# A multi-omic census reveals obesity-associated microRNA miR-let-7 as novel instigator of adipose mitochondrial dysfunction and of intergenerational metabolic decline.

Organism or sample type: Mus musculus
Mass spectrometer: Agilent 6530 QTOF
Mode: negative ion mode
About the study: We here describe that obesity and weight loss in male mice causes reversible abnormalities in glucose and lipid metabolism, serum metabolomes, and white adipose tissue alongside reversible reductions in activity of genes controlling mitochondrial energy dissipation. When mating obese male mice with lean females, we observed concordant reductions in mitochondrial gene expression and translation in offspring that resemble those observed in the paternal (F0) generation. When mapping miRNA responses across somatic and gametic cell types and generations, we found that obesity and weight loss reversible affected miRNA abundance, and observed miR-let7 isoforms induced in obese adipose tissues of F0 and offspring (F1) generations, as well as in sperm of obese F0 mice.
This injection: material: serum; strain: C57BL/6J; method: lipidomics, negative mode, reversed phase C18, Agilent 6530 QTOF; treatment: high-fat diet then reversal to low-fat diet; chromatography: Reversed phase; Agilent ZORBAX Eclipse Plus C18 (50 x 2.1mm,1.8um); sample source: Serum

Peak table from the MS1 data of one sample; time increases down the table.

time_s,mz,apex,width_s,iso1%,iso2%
670,551.223,1.3e3,4,-,-
670,169.062,1.2e3,24,-,-
670,171.100,1.2e3,13,-,-
670,217.123,2.7e3,20,-,-
670,325.185,2.4e3,36,-,-
670,381.229,1.5e3,49,-,-
670,238.999,1.5e3,22,-,-
670,192.961,1.3e3,77,-,-
670,365.268,1.2e3,6,-,-
670,909.000,1.1e3,34,-,-
670,469.285,1.1e3,7,-,-
671,269.247,2.0e3,18,-,-
671,356.968,1.8e3,69,-,-
671,155.028,1.8e3,9,-,-
671,225.027,1.8e3,20,-,-
671,113.103,1.4e3,5,-,-
671,121.032,2.9e3,61,-,-
671,134.048,2.0e3,91,-,-
671,449.007,1.8e3,8,-,-
671,523.003,1.8e3,45,-,-
671,359.187,1.4e3,15,-,-
672,155.003,3.2e3,42,-,-
672,337.233,2.8e3,22,-,-
672,284.269,1.8e3,22,-,-
672,474.403,1.4e3,53,-,-
672,522.998,1.4e3,5,-,-
672,859.011,1.1e3,8,-,-
672,256.238,2.7e3,55,-,-
672,353.206,2.6e3,33,-,-
672,203.032,1.9e3,24,-,-
672,777.010,1.6e3,70,-,-
672,383.014,1.3e3,43,-,-
672,378.102,1.2e3,15,-,-
673,438.970,2.2e3,38,-,-
673,240.098,1.8e3,5,-,-
673,471.034,1.7e3,18,-,-
673,397.228,1.7e3,37,-,-
673,403.120,1.6e3,34,-,-
673,423.135,1.4e3,5,-,-
673,421.158,2.5e3,69,-,-
674,241.218,1.5e3,26,-,-
674,294.183,1.5e3,18,-,-
674,261.137,1.2e3,18,-,-
674,198.039,1.1e3,4,-,-
674,389.035,1.7e3,8,-,-
674,299.148,1.6e3,2,-,-
674,605.008,1.5e3,6,-,-
674,142.119,1.4e3,7,-,-
674,382.136,1.2e3,22,-,-
674,241.099,1.2e3,8,-,-
675,288.016,2.5e3,10,-,-
675,520.968,2.2e3,51,-,-
675,240.981,1.8e3,64,-,-
675,138.022,1.3e3,29,-,-
675,663.018,1.3e3,10,-,-
675,195.086,1.1e3,9,-,-
675,421.163,2.1e3,6,-,-
675,284.272,1.2e3,6,-,-
675,469.281,1.2e3,5,-,-
675,581.394,1.2e3,34,-,-
676,375.180,1.7e3,53,-,-
676,367.359,1.4e3,22,-,-
676,826.996,1.3e3,6,-,-
676,151.000,1.1e3,14,-,-
677,319.233,2.4e3,47,-,-
677,489.291,1.3e3,5,-,-
677,651.000,1.1e3,13,-,-
677,161.047,1.1e3,15,-,-
677,387.202,2.6e3,5,-,-
677,469.206,1.8e3,9,-,-
677,101.018,1.7e3,7,-,-
677,219.009,1.5e3,23,-,-
677,419.240,1.1e3,5,-,-
678,611.010,1.4e3,15,-,-
678,233.030,1.3e3,6,-,-
678,306.219,1.2e3,5,-,-
678,202.037,1.4e3,3,-,-
678,629.019,1.4e3,42,-,-
678,792.858,1.3e3,16,-,-
679,155.080,1.2e3,7,-,-
679,1648.978,1.2e3,7,-,-
679,274.967,1.3e3,8,-,-
679,378.100,1.2e3,13,-,-
679,560.996,1.1e3,5,-,-
680,358.997,1.9e3,15,-,-
680,240.099,1.8e3,19,-,-
680,339.203,1.7e3,26,-,-
680,948.993,1.5e3,12,-,-
680,198.980,1.4e3,5,-,-
680,139.011,1.3e3,7,-,-
680,297.244,1.2e3,34,-,-
681,283.032,3.2e3,8,-,-
681,225.023,1.8e3,4,-,-
681,297.150,1.3e3,28,-,-
681,381.373,1.2e3,14,-,-
681,171.097,1.1e3,10,-,-
681,581.033,1.8e3,33,-,-
681,359.186,1.3e3,7,-,-
681,301.012,1.2e3,3,-,-
681,483.138,1.2e3,23,-,-
681,605.001,1.7e3,19,-,-
681,976.947,1.3e3,3,58,-
681,415.308,1.3e3,97,-,-
681,865.021,1.2e3,62,-,-
682,949.007,1.4e3,2,-,-
682,948.903,1.2e3,3,-,-
682,403.122,1.2e3,3,-,-
682,396.988,1.2e3,21,-,-
683,447.033,2.8e3,2,-,-
683,155.029,1.8e3,9,-,-
683,423.140,1.6e3,15,-,-
683,130.946,1.2e3,25,-,-
683,642.996,1.9e3,136,-,-
683,225.997,1.8e3,17,-,-
683,531.012,1.5e3,3,-,-
684,472.007,1.7e3,30,-,-
684,978.982,1.2e3,10,-,-
684,301.008,1.5e3,4,-,-
684,197.965,1.3e3,8,-,-
685,159.080,2.4e3,6,-,-
685,499.036,2.1e3,121,-,-
685,469.206,1.8e3,4,-,-
685,128.036,1.1e3,75,-,-
685,225.027,1.7e3,4,-,-
685,469.271,1.3e3,8,-,-
685,170.010,1.1e3,27,-,-
686,693.006,1.1e3,4,-,-
686,745.020,1.4e3,15,-,-
686,611.019,1.3e3,5,-,-
686,1043.035,1.2e3,34,-,-
687,146.975,1.3e3,14,-,-
687,253.032,1.8e3,4,-,-
687,269.244,1.2e3,7,-,-
688,441.256,1.5e3,32,-,-
688,487.306,1.5e3,38,-,-
688,687.004,1.5e3,49,-,-
688,478.990,1.5e3,33,-,-
688,547.017,1.2e3,23,-,-
689,139.008,1.2e3,12,-,-
690,469.204,1.9e3,8,-,-
690,160.061,1.1e3,13,-,-
690,203.030,1.9e3,4,-,-
690,339.198,1.4e3,4,-,-
690,1176.777,1.3e3,14,-,-
691,301.010,1.6e3,7,-,-
691,465.017,1.5e3,54,-,-
691,226.983,1.3e3,15,-,-
691,717.030,1.2e3,13,-,-
691,553.031,1.7e3,13,-,-
691,478.997,1.2e3,3,-,-
692,288.017,2.7e3,3,-,-
692,202.033,1.4e3,30,-,-
692,551.215,1.5e3,12,-,-
693,560.993,1.5e3,41,-,-
693,294.183,1.4e3,6,-,-
693,382.131,1.2e3,13,-,-
693,367.358,1.1e3,24,-,-
693,337.229,1.5e3,18,-,-
693,181.073,1.4e3,8,-,-
693,717.035,1.3e3,4,-,-
694,376.103,1.9e3,33,-,-
694,274.965,1.4e3,20,-,-
694,650.995,1.2e3,14,-,-
694,704.011,1.1e3,23,-,-
695,827.005,1.4e3,44,-,-
695,151.002,1.1e3,14,-,-
695,359.188,1.1e3,9,-,-
695,352.214,1.9e3,36,-,-
696,203.032,1.9e3,6,-,-
696,155.031,1.6e3,6,-,-
696,693.016,1.2e3,6,-,-
696,221.002,1.8e3,49,-,-
696,423.132,1.4e3,9,-,-
696,337.232,1.4e3,4,-,-
696,241.220,1.1e3,5,-,-
696,514.324,1.1e3,18,-,-
697,635.033,1.5e3,21,-,-
697,301.013,1.3e3,3,-,-
697,403.121,1.3e3,9,-,-
697,102.935,1.3e3,7,-,-
697,401.134,1.2e3,23,-,-
697,292.034,1.1e3,3,-,-
697,339.200,1.1e3,9,-,-
698,447.031,2.7e3,11,34,-
698,155.027,2.0e3,5,-,-
698,226.981,1.3e3,5,-,-
698,814.998,1.1e3,10,-,-
698,225.025,2.3e3,17,-,-
698,520.964,1.8e3,4,-,-
698,179.060,1.7e3,35,-,-
698,261.139,1.1e3,17,-,-
698,269.243,1.1e3,6,-,-
699,203.030,1.6e3,6,-,-
699,711.015,1.3e3,17,-,-
699,373.201,1.3e3,9,-,-
699,301.007,1.4e3,5,-,-
700,449.010,1.7e3,8,-,-
700,611.007,1.7e3,22,-,-
701,605.000,1.5e3,4,-,-
701,151.001,1.4e3,74,-,-
701,382.137,1.3e3,10,-,-
701,139.009,1.1e3,3,-,-
701,288.018,2.9e3,4,-,-
701,482.153,1.5e3,37,-,-
701,464.136,1.3e3,27,-,-
701,547.023,1.2e3,11,-,-
702,283.033,3.0e3,36,-,-
702,101.001,2.7e3,4,-,-
702,159.079,2.7e3,12,-,-
702,529.020,1.7e3,17,-,-
702,775.009,1.2e3,18,-,-
702,146.970,1.1e3,3,-,-
703,663.028,1.4e3,17,-,-
703,226.985,1.2e3,5,-,-
704,447.025,3.3e3,27,-,-
704,635.039,1.3e3,4,-,-
704,238.999,1.3e3,8,-,-
704,489.288,1.2e3,14,-,-
704,138.024,1.2e3,12,-,-
705,288.013,2.7e3,7,-,-
705,100.999,2.2e3,3,-,-
705,724.998,1.7e3,110,-,-
705,233.032,1.3e3,42,-,-
705,403.121,1.3e3,7,-,-
705,472.009,1.7e3,28,-,-
705,482.147,1.2e3,4,-,-
706,449.009,1.9e3,14,-,-
706,363.146,1.1e3,7,-,-
706,587.003,2.6e3,287,-,-
706,745.016,1.4e3,21,-,-
706,169.063,1.3e3,8,-,-
707,827.015,1.2e3,4,-,-
707,547.025,1.1e3,4,-,-
707,253.034,2.2e3,13,-,-
707,299.148,1.5e3,14,-,-
707,171.102,1.2e3,3,-,-
707,538.026,1.2e3,77,-,-
708,203.032,1.8e3,12,-,-
708,101.020,1.8e3,6,-,-
708,469.204,2.0e3,11,-,-
708,271.088,1.3e3,6,-,-
709,155.031,2.1e3,5,-,-
709,340.127,1.2e3,25,-,-
709,382.132,1.2e3,6,-,-
710,605.003,1.8e3,54,-,-
710,301.011,1.5e3,11,-,-
710,212.097,1.2e3,6,-,-
710,612.314,1.1e3,17,-,-
711,198.977,2.3e3,34,-,-
711,358.998,2.1e3,26,-,-
711,389.295,1.3e3,11,-,-
711,739.009,1.2e3,3,-,-
711,383.175,2.2e3,90,-,-
711,239.001,1.5e3,8,-,-
711,464.140,1.3e3,17,-,-
711,337.235,1.3e3,3,-,-
712,777.012,1.6e3,52,-,-
712,423.129,1.5e3,8,-,-
712,325.186,1.4e3,22,-,-
713,523.004,1.7e3,16,-,-
713,367.019,1.1e3,4,-,-
713,226.985,1.1e3,6,-,-
713,695.009,2.1e3,268,-,-
713,547.018,1.2e3,17,-,-
714,155.007,2.8e3,5,-,-
714,383.172,2.0e3,3,-,-
715,240.100,2.1e3,41,-,-
715,693.015,1.3e3,24,-,-
715,732.993,1.3e3,29,-,-
715,134.050,1.2e3,3,-,-
715,880.043,1.2e3,46,-,-
715,102.936,1.2e3,18,-,-
715,793.009,1.2e3,19,-,-
715,663.031,1.6e3,22,-,-
715,949.004,1.6e3,32,-,-
715,155.028,1.6e3,6,-,-
715,294.183,1.2e3,6,-,-
715,650.995,1.2e3,27,-,-
715,271.092,1.2e3,4,-,-
715,489.294,1.2e3,15,-,-
716,217.121,2.4e3,4,-,-
716,197.965,1.5e3,35,-,-
716,454.119,1.2e3,24,-,-
716,311.167,1.7e3,9,-,-
716,352.214,1.5e3,32,-,-
717,198.981,2.1e3,3,-,-
717,146.971,1.5e3,27,-,-
717,139.008,1.2e3,10,-,-
717,337.232,1.2e3,15,-,-
717,1080.981,1.1e3,72,-,-
717,520.968,2.3e3,42,-,-
717,219.007,1.4e3,12,-,-
717,403.118,1.1e3,7,-,-
718,195.087,1.4e3,19,-,-
718,225.025,1.9e3,6,-,-
718,225.998,1.7e3,19,-,-
718,469.269,1.3e3,5,-,-
718,486.996,1.1e3,14,-,-
719,449.009,1.7e3,11,-,-
720,276.996,2.2e3,8,-,-
720,511.019,1.5e3,103,-,-
720,711.023,1.3e3,11,-,-
720,373.205,1.1e3,20,-,-
720,622.004,1.1e3,14,-,-
720,276.993,2.3e3,13,-,-
720,440.994,1.8e3,3,-,-
720,547.019,1.4e3,32,-,-
720,142.120,1.4e3,9,-,-
721,469.283,1.2e3,5,-,-
721,1012.983,1.2e3,50,-,-
721,363.248,1.1e3,7,-,-
721,531.007,1.7e3,30,-,-
721,441.256,1.2e3,20,-,-
722,138.023,1.4e3,34,-,-
722,523.002,1.8e3,18,-,-
722,179.060,1.4e3,10,-,-
723,775.009,1.2e3,18,-,-
723,171.098,1.1e3,6,-,-
724,447.023,2.5e3,11,-,-
724,859.012,1.3e3,55,-,-
724,226.982,1.2e3,7,-,-
724,657.021,1.1e3,12,-,-
724,814.990,1.4e3,17,-,-
724,325.184,1.3e3,17,-,-
724,463.185,1.1e3,4,-,-
725,253.034,2.3e3,23,-,-
726,113.074,2.9e3,30,-,-
726,447.033,2.5e3,8,-,-
726,529.017,2.0e3,20,-,-
726,240.981,1.8e3,10,-,-
726,271.085,1.4e3,4,-,-
727,376.103,1.5e3,18,-,-
727,423.125,1.5e3,6,-,-
727,401.135,1.1e3,8,-,-
727,383.014,1.3e3,33,-,-
727,769.004,1.3e3,100,-,-
729,353.206,1.3e3,5,-,-
729,821.009,1.2e3,50,-,-
729,179.058,1.2e3,7,-,-
730,469.204,2.3e3,19,-,-
730,226.001,1.4e3,12,-,-
730,531.015,1.5e3,5,-,-
730,373.201,1.2e3,13,-,-
730,827.005,1.2e3,6,-,-
731,449.017,1.4e3,7,-,-
731,487.310,1.3e3,9,-,-
731,202.034,1.2e3,11,-,-
731,225.998,1.8e3,19,-,-
731,487.305,1.4e3,18,-,-
731,793.015,1.3e3,3,-,-
731,718.018,1.3e3,60,-,-
731,139.009,1.2e3,17,-,-
732,663.038,1.7e3,10,-,-
732,195.085,1.3e3,7,-,-
732,337.235,1.2e3,13,-,-
732,465.017,1.5e3,58,-,-
732,745.027,1.4e3,5,-,-
732,170.012,1.4e3,4,-,-
733,155.009,2.4e3,4,-,-
733,687.000,1.5e3,10,-,-
733,1094.989,1.1e3,5,-,-
733,726.979,1.1e3,44,-,-
734,283.032,3.1e3,18,-,-
734,225.028,2.0e3,4,-,-
734,311.170,1.5e3,30,-,-
734,212.100,1.3e3,4,-,-
734,233.033,1.2e3,7,-,-
734,553.034,2.0e3,50,-,-
734,253.036,2.0e3,3,-,-
734,155.029,1.8e3,8,-,-
735,288.010,3.4e3,6,25,-
735,297.087,1.3e3,8,-,-
735,711.026,1.2e3,5,-,-
735,142.119,1.2e3,4,-,-
735,202.030,1.3e3,5,-,-
736,217.122,2.1e3,3,-,-
736,101.020,1.8e3,10,-,-
736,636.010,1.5e3,4,-,-
736,915.012,1.5e3,127,-,-
736,319.232,1.4e3,18,-,-
736,449.010,1.6e3,6,-,-
736,174.004,1.5e3,30,-,-
736,181.070,1.3e3,3,-,-
736,301.013,1.3e3,4,-,-
736,636.020,1.2e3,9,-,-
737,447.024,2.8e3,4,-,-
737,367.023,1.1e3,9,-,-
737,554.012,2.0e3,51,-,-
737,895.009,1.3e3,32,-,-
737,793.006,1.2e3,8,-,-
738,421.157,1.5e3,16,-,-
738,745.029,1.5e3,2,-,-
738,233.036,1.1e3,8,-,-
739,159.080,2.5e3,9,-,-
739,423.127,1.5e3,29,-,-
739,792.859,1.2e3,15,-,-
739,865.024,1.4e3,45,-,-
739,423.132,1.3e3,5,-,-
739,997.008,1.2e3,71,-,-
740,511.019,2.0e3,21,-,-
